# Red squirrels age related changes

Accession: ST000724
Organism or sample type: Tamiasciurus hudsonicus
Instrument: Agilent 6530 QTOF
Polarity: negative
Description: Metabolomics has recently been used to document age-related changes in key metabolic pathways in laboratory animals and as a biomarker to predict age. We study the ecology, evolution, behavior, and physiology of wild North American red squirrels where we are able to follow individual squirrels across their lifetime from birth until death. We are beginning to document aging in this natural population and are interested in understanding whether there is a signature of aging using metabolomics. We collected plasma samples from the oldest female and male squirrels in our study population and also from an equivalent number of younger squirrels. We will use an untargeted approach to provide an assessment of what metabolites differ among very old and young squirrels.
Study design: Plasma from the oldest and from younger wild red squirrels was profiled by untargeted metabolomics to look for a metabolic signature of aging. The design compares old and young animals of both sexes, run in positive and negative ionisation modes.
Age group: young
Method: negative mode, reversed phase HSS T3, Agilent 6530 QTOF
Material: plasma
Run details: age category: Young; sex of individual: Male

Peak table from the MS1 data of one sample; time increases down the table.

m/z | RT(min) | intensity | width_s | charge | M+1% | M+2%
149.061 | 13.72 | 2.0e3 | 6 | - | - | -
309.902 | 13.72 | 1.8e3 | 8 | - | - | -
279.018 | 13.74 | 1.4e3 | 6 | - | - | -
185.118 | 13.75 | 4.4e3 | 5 | 1 | 11 | -
311.900 | 13.75 | 1.7e3 | 8 | - | - | -
187.132 | 13.77 | 1.6e3 | 6 | - | - | -
146.937 | 13.78 | 1.2e3 | 12 | - | - | -
513.270 | 13.79 | 1.4e3 | 5 | - | - | -
387.203 | 13.80 | 5.7e3 | 6 | 1 | 24 | -
242.945 | 13.80 | 1.6e3 | 12 | - | - | -
375.182 | 13.85 | 1.7e3 | 8 | 1 | 25 | -
493.245 | 13.86 | 1.9e3 | 5 | 1 | 35 | -
236.078 | 13.87 | 3.7e3 | 18 | - | - | -
146.941 | 13.91 | 1.2e3 | 5 | - | - | -
385.187 | 13.92 | 3.8e3 | 6 | 1 | 26 | -
209.834 | 13.95 | 1.5e3 | 28 | - | - | -
248.961 | 13.98 | 1.3e3 | 33 | - | - | -
207.931 | 13.99 | 1.4e3 | 30 | - | - | -
146.937 | 13.99 | 1.2e3 | 19 | - | - | -
242.946 | 14.00 | 1.8e3 | 12 | - | - | -
513.270 | 14.01 | 2.5e3 | 5 | 1 | 26 | -
331.191 | 14.03 | 1.8e3 | 5 | - | - | -
475.195 | 14.03 | 1.5e3 | 5 | - | - | -
424.198 | 14.04 | 4.5e3 | 7 | - | - | -
493.152 | 14.05 | 1.5e3 | 4 | - | - | -
328.123 | 14.05 | 1.4e3 | 4 | - | - | -
281.140 | 14.05 | 2.9e3 | 6 | - | - | -
199.134 | 14.06 | 1.2e3 | 7 | - | - | -
385.185 | 14.09 | 1.5e3 | 5 | - | - | -
493.244 | 14.12 | 7.1e3 | 5 | 1 | 33 | -
349.202 | 14.16 | 2.9e3 | 7 | 1 | 24 | -
495.186 | 14.16 | 2.5e3 | 6 | - | - | -
265.851 | 14.20 | 1.5e3 | 60 | - | - | -
207.139 | 14.22 | 4.4e3 | 5 | 1 | 13 | -
251.129 | 14.22 | 2.2e3 | 5 | - | - | -
164.835 | 14.22 | 1.2e3 | 29 | - | - | -
271.100 | 14.28 | 1.4e3 | 4 | - | - | -
667.333 | 14.31 | 3.1e3 | 19 | 1 | 51 | 17
199.133 | 14.32 | 1.4e3 | 6 | - | - | -
213.113 | 14.34 | 5.6e3 | 5 | 1 | 13 | -
